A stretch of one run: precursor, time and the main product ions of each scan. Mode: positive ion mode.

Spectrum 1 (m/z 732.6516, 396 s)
* 86.0975,1
* 125.0008,2
* 184.0739,100
* 185.0766,19
* 714.5961,5
* 730.2566,3

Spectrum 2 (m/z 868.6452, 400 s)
* 184.0715,15
* 810.5611,3
* 810.5940,100
* 810.6559,2
* 868.6351,31

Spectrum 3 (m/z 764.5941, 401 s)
* 184.0736,14
* 185.0764,7
* 186.0776,7
* 187.0810,2
* 579.5327,11
* 764.5938,100

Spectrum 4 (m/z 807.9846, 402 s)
* 124.9982,3
* 184.0738,100
* 185.0762,12
* 186.0789,3
* 748.5034,2
* 760.5789,40
* 761.5841,63
* 761.6330,3
* 762.5839,43
* 762.6390,3
* 763.5930,13
* 786.5914,1
* 794.6129,5
* 798.6066,1

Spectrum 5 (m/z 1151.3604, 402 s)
* 184.0732,9
* 723.4863,4
* 723.5102,2
* 744.5719,5
* 745.5947,8
* 745.6185,3
* 746.5934,4
* 746.6212,6
* 747.6027,3
* 748.5795,3
* 760.5785,100
* 761.5847,20
* 762.5876,9
* 763.5917,3
* 780.5723,3
* 781.6028,3
* 782.5607,69
* 1151.3549,53

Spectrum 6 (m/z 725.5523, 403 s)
* 203.1780,5
* 204.1814,3
* 266.2834,5
* 267.2856,4
* 269.2257,3
* 270.2285,3
* 279.2674,6
* 280.2692,3
* 361.2726,85
* 362.2758,100
* 364.2599,51
* 365.2637,44
* 438.2986,3
* 484.2801,5
* 485.2863,10
* 583.5057,3
* 584.5092,56
* 707.5156,7

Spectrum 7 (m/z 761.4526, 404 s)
* 86.0976,2
* 124.9997,4
* 184.0731,100
* 185.0759,15
* 759.1330,4

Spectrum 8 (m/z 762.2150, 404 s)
* 86.0978,2
* 124.9999,5
* 184.0731,100
* 185.0760,21
* 759.1392,3

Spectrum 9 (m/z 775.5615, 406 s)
* 184.0732,36
* 185.0796,5
* 385.2729,90
* 386.2765,100
* 390.2783,42
* 391.2809,37
* 508.2728,6
* 633.5298,6
* 634.5259,41
* 746.5855,7
* 757.5378,4
* 760.5808,17
* 761.5821,20
* 762.5959,10
* 771.5678,4
* 771.6136,12
* 772.5941,26
* 773.0934,6

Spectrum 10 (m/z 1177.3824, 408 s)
* 184.0741,23
* 748.5764,15
* 758.5649,19
* 760.5820,62
* 761.6042,10
* 762.5859,15
* 768.5917,9
* 770.5959,9
* 772.5801,8
* 782.5840,23
* 783.5758,9
* 786.5934,100
* 787.6014,24
* 794.5875,11
* 808.6091,12
* 810.5931,53
* 811.5930,12
* 834.5950,29

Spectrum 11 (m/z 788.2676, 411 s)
* 86.0977,3
* 124.9999,6
* 184.0727,100
* 185.0757,25
* 186.0765,1
* 525.3715,1
* 785.0722,4
* 786.5943,1

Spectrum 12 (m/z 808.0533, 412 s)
* 184.0726,44
* 185.0756,4
* 786.5962,99
* 787.5986,100
* 788.6009,15

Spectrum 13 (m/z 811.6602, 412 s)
* 86.0974,3
* 124.9990,5
* 184.0725,100
* 185.0754,34
* 524.3672,2
* 525.3704,2
* 808.9910,13

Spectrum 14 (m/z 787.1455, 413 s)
* 86.0983,5
* 125.0001,10
* 166.0627,2
* 184.0730,100
* 184.9624,2
* 185.0741,2
* 502.3276,1
* 506.3597,1
* 524.3685,4
* 603.5294,2
* 784.0722,8

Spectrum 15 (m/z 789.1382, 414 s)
* 86.0980,2
* 124.9995,5
* 184.0733,100
* 185.0762,31
* 186.0775,12
* 774.5980,2
* 786.0746,3
* 786.5974,3
* 787.6035,1

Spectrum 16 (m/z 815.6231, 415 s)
* 125.0000,1
* 184.0734,16
* 185.0760,4
* 186.0782,3
* 786.5990,11
* 787.6183,1
* 788.6138,1
* 810.5963,15
* 810.6489,1
* 812.9984,1
* 815.6194,100

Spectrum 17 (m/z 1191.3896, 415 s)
* 184.0724,7
* 774.5945,5
* 775.5979,4
* 776.6122,1
* 786.5969,100
* 787.5996,20
* 788.6050,4
* 808.5781,8
* 809.5797,5
* 809.6414,2
* 810.5945,48
* 811.5978,2
* 1191.3813,9

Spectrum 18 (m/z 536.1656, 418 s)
* 73.0472,8
* 147.0658,10
* 149.0467,17
* 221.0849,9
* 265.0182,10
* 267.0058,3
* 281.0508,100
* 299.0590,28
* 326.9669,27
* 326.9854,4
* 341.0111,22
* 341.0284,4
* 359.0349,8
* 415.0408,21
* 503.0902,18
* 503.1083,32
* 519.1332,16
* 536.1655,74

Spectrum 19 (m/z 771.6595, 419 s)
* 125.0004,2
* 184.0732,100
* 185.0769,2
* 342.3087,1
* 628.5329,6
* 629.5343,6
* 630.5403,30
* 753.6198,4
* 769.1418,1

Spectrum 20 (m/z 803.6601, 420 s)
* 184.0734,100
* 185.0763,7
* 186.0796,3
* 413.2661,3
* 465.3410,3
* 603.5204,3
* 743.5612,6
* 744.5959,7
* 745.5894,68
* 774.5882,6
* 775.6011,15
* 776.5845,3
* 776.6097,5
* 786.5963,39
* 786.6450,4
* 787.5872,5
* 794.6012,3
* 797.6473,4

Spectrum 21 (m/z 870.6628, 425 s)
* 184.0734,12
* 812.6123,100
* 870.6564,22

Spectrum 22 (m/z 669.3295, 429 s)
* 95.0861,1
* 252.2693,6
* 264.2685,33
* 282.2784,6
* 295.2957,12
* 492.3293,1
* 493.3429,2
* 652.3127,4
* 669.3293,100

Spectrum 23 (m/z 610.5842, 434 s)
* 59.0607,12
* 59.0709,4
* 285.0043,14
* 338.2683,78
* 355.0729,45
* 501.4502,12
* 575.4923,83
* 610.5906,100

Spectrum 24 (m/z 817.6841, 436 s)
* 184.0731,100
* 185.0766,6
* 186.0767,5
* 465.3393,24
* 602.5808,7
* 610.5924,7
* 628.6039,6
* 634.6016,5
* 758.5009,6
* 758.5927,16
* 759.5710,9
* 759.6278,64
* 788.0906,9
* 789.6105,22
* 799.6369,19
* 810.6047,5
* 811.6422,5
* 814.9828,5

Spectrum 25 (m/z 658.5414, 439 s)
* 175.1455,4
* 189.1642,4
* 201.1704,7
* 203.1788,10
* 263.2353,5
* 267.2096,3
* 269.2218,9
* 287.2342,21
* 337.2720,100
* 339.2895,33
* 359.2569,5
* 361.2717,16
* 593.3831,3
* 595.4796,3
* 623.4310,7
* 623.4964,90
* 641.5096,69
* 658.5351,97

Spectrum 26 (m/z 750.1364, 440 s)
* 184.0760,100
* 185.0730,9
* 360.2282,25
* 492.3789,43
* 608.5550,64

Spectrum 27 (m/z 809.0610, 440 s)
* 125.0004,4
* 184.0742,100
* 294.3203,4
* 361.2775,4
* 580.5370,11
* 624.5691,9
* 625.5706,60
* 639.5676,4
* 667.5648,4
* 721.5303,4
* 721.5652,4
* 721.5909,3
* 748.5465,5
* 749.5613,73
* 788.6143,94
* 789.6037,8
* 789.6328,6

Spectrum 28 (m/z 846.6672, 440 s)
* 184.0728,27
* 788.6105,100

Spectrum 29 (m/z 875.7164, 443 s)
* 184.0722,19
* 185.0755,2
* 774.6323,1
* 788.6065,100
* 789.1208,1
* 817.6359,4

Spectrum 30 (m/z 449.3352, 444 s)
* 59.0633,92
* 59.0885,10
* 419.3096,32
* 449.3320,100

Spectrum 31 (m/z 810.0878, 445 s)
* 86.0961,3
* 124.9992,4
* 184.0741,100
* 185.0789,8
* 604.5494,7
* 625.5659,16
* 626.5274,9
* 626.5750,34
* 626.5953,8
* 750.5303,20
* 750.5808,66
* 788.6075,20
* 788.6470,14
* 796.6395,6
* 799.6119,8
* 799.6778,32

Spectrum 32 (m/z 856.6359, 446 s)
* 184.0742,14
* 219.1789,1
* 737.5449,1
* 796.6312,6
* 796.6743,2
* 797.5986,1
* 798.6366,39
* 800.5820,1
* 837.6414,1
* 856.6367,100

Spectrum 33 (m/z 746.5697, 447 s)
* 184.0734,11
* 605.5464,88
* 746.5769,100

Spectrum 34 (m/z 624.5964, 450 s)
* 59.0636,51
* 325.2729,16
* 326.2854,4
* 548.5330,10
* 589.5116,81
* 624.5902,100

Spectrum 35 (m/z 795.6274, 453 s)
* 184.0739,2
* 612.5656,12
* 736.5559,23
* 793.0756,1
* 795.6257,100

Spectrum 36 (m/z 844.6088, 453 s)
* 184.0729,9
* 282.2847,1
* 300.3034,1
* 369.3485,3
* 639.5678,3
* 646.6097,2
* 661.5349,1
* 661.5453,3
* 664.6311,3
* 682.6332,7
* 784.5820,1
* 785.5356,13
* 786.5978,61
* 787.0071,1
* 814.5873,1
* 826.6782,2
* 841.8990,2
* 844.6171,100

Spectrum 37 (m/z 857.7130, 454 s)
* 184.0733,19
* 797.6388,1
* 799.6648,100
* 857.7119,15

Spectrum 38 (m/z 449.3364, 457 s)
* 59.0638,76
* 162.9454,25
* 256.1437,12
* 262.2558,6
* 410.3092,26
* 419.3105,100
* 419.8234,15
* 449.3365,99

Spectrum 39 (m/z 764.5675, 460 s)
* 102.1289,10
* 184.0738,9
* 185.0701,1
* 439.2029,5
* 495.2562,3
* 495.2896,2
* 551.3250,5
* 579.5343,34
* 607.3932,1
* 706.5405,2
* 764.5768,100

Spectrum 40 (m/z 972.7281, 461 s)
* 252.2683,2
* 264.2676,12
* 366.3751,1
* 600.6114,3
* 612.6040,15
* 614.6202,2
* 630.6136,72
* 648.6305,16
* 792.6546,6
* 792.6700,3
* 810.6887,1
* 911.6402,2
* 912.6078,2
* 912.6468,33
* 912.7064,2
* 954.7151,100
* 972.7267,99

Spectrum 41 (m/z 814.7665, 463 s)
* 86.0977,2
* 124.9998,4
* 184.0735,100
* 185.0765,28
* 796.6715,11
* 812.0552,6

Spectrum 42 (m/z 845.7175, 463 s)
* 184.0734,18
* 666.6410,1
* 769.6517,1
* 776.5892,2
* 787.6628,100
* 828.7037,1
* 835.6613,1
* 845.7189,16

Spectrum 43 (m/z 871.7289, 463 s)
* 184.0732,16
* 811.6496,3
* 813.6821,100
* 871.7358,11

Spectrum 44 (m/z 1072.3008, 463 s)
* 221.0839,2
* 266.9995,1
* 281.0533,3
* 299.0648,1
* 341.0197,4
* 355.0681,14
* 355.0973,1
* 359.0244,1
* 371.1007,17
* 429.0895,9
* 445.1215,10
* 503.1033,7
* 519.1365,1
* 577.1245,2
* 593.1659,1
* 664.4540,1
* 1037.2697,10
* 1072.3038,100

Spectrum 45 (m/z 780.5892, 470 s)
* 83.0857,1
* 131.0886,1
* 149.1344,1
* 184.0739,1
* 185.1312,1
* 203.1835,2
* 269.2241,1
* 271.2520,1
* 287.2368,1
* 322.3444,2
* 335.3273,2
* 361.2731,31
* 420.3197,20
* 441.2353,1
* 484.2721,1
* 597.4838,1
* 639.5678,11
* 780.5826,100

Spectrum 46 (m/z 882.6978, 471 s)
* 184.0726,11
* 824.6437,100
* 852.1473,2
* 852.6505,2
* 882.6917,34

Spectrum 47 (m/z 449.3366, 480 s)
* 59.0633,100
* 222.7893,5
* 222.8936,7
* 227.1720,18
* 249.9483,6
* 420.2943,5
* 428.3076,3
* 449.3314,57

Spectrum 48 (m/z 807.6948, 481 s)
* 184.0692,3
* 185.0715,1
* 361.2632,1
* 387.2904,3
* 388.2931,4
* 420.3188,2
* 421.3214,1
* 594.6226,1
* 618.6059,2
* 624.6215,9
* 666.5792,1
* 742.3972,2
* 746.2360,1
* 748.4946,3
* 748.5574,1
* 748.6111,29
* 805.1705,1
* 807.6833,100

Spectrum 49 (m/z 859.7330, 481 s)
* 184.0724,21
* 801.6802,100
* 859.7210,36

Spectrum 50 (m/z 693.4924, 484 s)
* 295.1880,8
* 295.1999,3
* 313.2080,6
* 321.2109,52
* 339.2178,16
* 377.2319,7
* 377.2516,7
* 395.2581,2
* 633.4757,100
* 676.3659,1

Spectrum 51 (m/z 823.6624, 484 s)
* 640.5968,15
* 764.5862,28
* 823.6595,100

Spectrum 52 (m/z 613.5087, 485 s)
* 313.2742,12
* 314.2762,12
* 339.2901,10
* 340.2927,12
* 577.5169,8
* 578.5217,100
* 596.5331,3

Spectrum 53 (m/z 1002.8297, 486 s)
* 113.1351,2
* 149.0234,12
* 167.0344,4
* 261.1482,4
* 279.1585,6
* 313.2717,8
* 339.2858,8
* 391.2837,100
* 408.3148,5
* 577.5135,86
* 595.5155,3
* 595.5373,2
* 612.5533,39
* 644.5212,3
* 985.5645,2
* 985.7484,1
* 1002.8165,18

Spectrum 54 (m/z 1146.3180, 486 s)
* 221.0789,1
* 266.9974,1
* 281.0515,4
* 297.0921,1
* 341.0174,1
* 355.0727,10
* 359.0315,2
* 371.1034,10
* 429.0870,9
* 445.1200,7
* 503.1079,4
* 519.1394,1
* 577.1019,2
* 667.1699,2
* 835.1606,2
* 835.6641,1
* 1111.2838,11
* 1146.3235,100

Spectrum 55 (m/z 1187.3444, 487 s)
* 59.0619,1
* 59.0702,1
* 59.0785,1
* 282.2847,1
* 566.5430,5
* 592.4698,2
* 617.5092,2
* 845.6558,4
* 850.6785,4
* 877.1360,2
* 960.0277,4
* 1156.4045,10
* 1187.3484,100

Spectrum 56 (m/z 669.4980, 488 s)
* 163.1126,4
* 175.1164,1
* 228.0999,1
* 255.1135,2
* 279.0899,4
* 391.2028,2
* 403.2073,2
* 427.3848,2
* 427.3979,8
* 669.4953,100

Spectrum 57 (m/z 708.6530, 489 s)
* 88.0765,9
* 88.1137,100
* 89.1148,3
* 593.5601,15
* 603.5716,7
* 603.5911,7
* 607.3924,4
* 648.4362,9
* 663.4509,9
* 663.4836,5
* 667.2393,48
* 672.5133,7
* 673.5458,14
* 673.5770,9
* 690.5213,11
* 690.5314,5
* 691.5516,5
* 708.6462,44

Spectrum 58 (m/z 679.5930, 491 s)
* 59.0636,23
* 59.0861,1
* 269.2433,6
* 679.5897,100

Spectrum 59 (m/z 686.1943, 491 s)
* 221.0844,18
* 429.0862,83
* 430.0955,50
* 431.0909,100

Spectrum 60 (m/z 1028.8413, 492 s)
* 149.0241,10
* 167.0329,3
* 279.1647,3
* 339.2852,15
* 391.2871,47
* 603.5337,100
* 638.5764,93
* 638.6047,15
* 1028.8278,32

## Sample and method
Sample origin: Homo sapiens
Clinical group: metabolic syndrome
Time: visit 4
Material: plasma
Title: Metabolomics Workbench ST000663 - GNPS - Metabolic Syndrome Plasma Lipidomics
